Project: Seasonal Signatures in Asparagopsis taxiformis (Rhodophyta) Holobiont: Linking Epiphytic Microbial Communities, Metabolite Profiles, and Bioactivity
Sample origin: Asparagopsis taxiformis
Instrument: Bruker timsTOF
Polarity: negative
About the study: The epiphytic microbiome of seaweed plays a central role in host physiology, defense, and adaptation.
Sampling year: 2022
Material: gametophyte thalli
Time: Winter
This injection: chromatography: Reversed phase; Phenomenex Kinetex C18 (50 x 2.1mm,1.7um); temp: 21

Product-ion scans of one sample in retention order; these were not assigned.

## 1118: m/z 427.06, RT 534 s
126.91: 999,
367.17: 321,
425.31: 240,
427.06: 520

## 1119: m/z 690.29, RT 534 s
126.91: 185,
214.83: 230,
284.25: 173,
284.26: 999,
674.13: 160

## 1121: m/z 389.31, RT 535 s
329.29: 999

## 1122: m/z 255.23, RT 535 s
255.23: 999

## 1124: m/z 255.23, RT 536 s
237.22: 11,
255.23: 999

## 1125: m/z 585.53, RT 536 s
255.23: 999,
256.24: 124

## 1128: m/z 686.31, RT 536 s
126.91: 999,
641.58: 204

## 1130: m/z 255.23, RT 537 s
237.22: 13,
255.21: 5,
255.23: 999

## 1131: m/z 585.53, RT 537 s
255.23: 999,
256.24: 174

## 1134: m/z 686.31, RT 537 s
126.91: 924,
312.29: 999

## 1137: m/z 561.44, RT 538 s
126.91: 44,
255.23: 999,
256.24: 159,
303.23: 98,
304.24: 44,
305.20: 24

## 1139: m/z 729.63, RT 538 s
126.91: 64,
228.83: 84,
230.83: 21,
255.23: 999,
256.24: 166,
473.38: 54

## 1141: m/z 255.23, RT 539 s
237.22: 8,
255.23: 999,
255.25: 6

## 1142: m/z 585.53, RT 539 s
255.23: 999,
256.24: 145

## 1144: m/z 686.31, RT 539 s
126.90: 999,
312.30: 389

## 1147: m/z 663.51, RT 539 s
126.91: 122,
134.90: 105,
255.21: 103,
255.23: 999,
256.09: 103,
256.24: 280,
389.25: 122,
407.27: 697,
408.27: 186,
601.45: 117,
617.48: 230

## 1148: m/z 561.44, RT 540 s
111.01: 23,
126.90: 54,
255.23: 999,
255.25: 29,
256.24: 179,
303.24: 35,
305.19: 55,
305.25: 62,
306.21: 23,
306.25: 30,
371.76: 26

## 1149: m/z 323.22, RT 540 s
255.23: 999

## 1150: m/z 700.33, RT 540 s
126.91: 781,
255.23: 613,
312.27: 420,
312.29: 999,
313.29: 747,
395.33: 437,
443.14: 311,
476.28: 470,
493.41: 403,
641.57: 697

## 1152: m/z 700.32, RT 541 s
126.90: 288,
312.29: 999,
395.33: 144,
476.27: 420,
496.29: 150,
641.57: 259

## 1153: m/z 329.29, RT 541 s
311.28: 67,
313.26: 105,
329.29: 999

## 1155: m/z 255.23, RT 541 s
255.23: 999

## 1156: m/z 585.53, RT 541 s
255.23: 999,
256.24: 145

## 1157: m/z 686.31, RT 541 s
126.90: 999

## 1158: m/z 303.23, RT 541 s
219.09: 37,
255.23: 234,
256.20: 44,
256.24: 999,
257.24: 153,
289.17: 41,
303.23: 857

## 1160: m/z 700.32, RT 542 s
305.00: 268,
312.29: 999,
313.28: 238,
313.30: 323,
476.28: 469,
496.28: 493,
641.58: 627

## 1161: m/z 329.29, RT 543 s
209.93: 42,
236.60: 40,
262.22: 46,
295.25: 53,
311.28: 84,
313.25: 85,
329.00: 36,
329.29: 999

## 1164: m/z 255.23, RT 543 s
237.22: 10,
255.23: 999

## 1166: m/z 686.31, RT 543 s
126.90: 999,
641.57: 303

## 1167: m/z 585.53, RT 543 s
255.23: 999,
256.24: 153

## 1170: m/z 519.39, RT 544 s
473.38: 999

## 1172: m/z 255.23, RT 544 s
253.22: 6,
255.23: 999

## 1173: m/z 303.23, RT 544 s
256.24: 172,
286.20: 22,
303.23: 999

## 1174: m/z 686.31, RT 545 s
126.91: 984,
623.29: 536,
641.58: 999,
647.11: 536

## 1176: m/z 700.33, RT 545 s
264.99: 105,
312.29: 999,
313.29: 204,
476.28: 292,
516.29: 176,
521.03: 105,
641.57: 329

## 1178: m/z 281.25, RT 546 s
151.92: 60,
281.25: 999

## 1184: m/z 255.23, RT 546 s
255.21: 8,
255.23: 999,
256.24: 185,
257.24: 12

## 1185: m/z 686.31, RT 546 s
126.91: 999,
279.24: 525,
312.28: 948,
312.30: 525,
641.58: 602

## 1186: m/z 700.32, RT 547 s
126.90: 226,
305.00: 189,
312.29: 999,
313.29: 344,
456.27: 146,
476.27: 239,
477.28: 127,
496.28: 282,
497.29: 195,
516.29: 301,
517.29: 124,
641.57: 254

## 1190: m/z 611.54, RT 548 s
281.25: 999,
282.25: 168,
533.35: 21

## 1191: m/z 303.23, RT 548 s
256.24: 44,
257.24: 11,
303.23: 999

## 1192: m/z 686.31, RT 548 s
126.91: 906,
312.29: 929,
476.27: 720,
641.57: 999

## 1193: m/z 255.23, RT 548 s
253.22: 8,
255.20: 6,
255.23: 999,
255.60: 6

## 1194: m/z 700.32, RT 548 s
126.91: 154,
248.72: 111,
254.99: 76,
264.99: 76,
308.26: 84,
312.29: 999,
313.29: 291,
326.26: 72,
365.05: 72,
456.27: 117,
476.28: 124,
496.28: 138,
516.27: 120,
516.29: 126,
641.57: 155

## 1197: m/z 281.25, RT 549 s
281.12: 6,
281.25: 999

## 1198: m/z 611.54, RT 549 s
281.25: 999,
282.25: 167

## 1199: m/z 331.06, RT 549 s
126.91: 552,
283.25: 251,
311.27: 273,
312.27: 116,
329.29: 999,
331.05: 196,
331.06: 211,
331.27: 162,
331.29: 438

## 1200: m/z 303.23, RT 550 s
234.82: 23,
256.24: 112,
260.22: 21,
303.23: 999

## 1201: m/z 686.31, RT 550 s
126.90: 999,
312.29: 464

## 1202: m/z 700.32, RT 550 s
126.91: 135,
255.23: 117,
305.00: 150,
312.29: 999,
313.29: 168,
456.27: 114,
476.28: 405,
477.27: 189,
496.28: 189,
497.29: 138,
516.28: 174,
517.28: 120,
540.27: 120,
641.57: 336

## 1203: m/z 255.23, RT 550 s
237.22: 13,
255.23: 999

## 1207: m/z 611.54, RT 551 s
281.25: 999,
282.25: 165

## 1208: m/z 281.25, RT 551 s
261.23: 5,
281.17: 8,
281.19: 9,
281.20: 6,
281.25: 999,
281.28: 17

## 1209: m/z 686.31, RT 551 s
281.25: 656,
312.29: 999,
312.30: 716,
641.57: 760

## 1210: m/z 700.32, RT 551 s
126.91: 151,
225.73: 139,
237.34: 128,
264.99: 98,
305.01: 223,
312.29: 999,
313.29: 252,
456.27: 113,
476.27: 280,
496.28: 151,
516.28: 218,
641.57: 321,
642.58: 118

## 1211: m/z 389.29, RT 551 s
256.24: 999,
329.29: 786

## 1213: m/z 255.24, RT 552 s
237.22: 18,
255.23: 999,
255.25: 22

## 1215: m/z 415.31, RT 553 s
255.23: 999

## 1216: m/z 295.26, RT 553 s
295.08: 222,
295.26: 999

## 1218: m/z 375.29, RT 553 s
281.25: 999
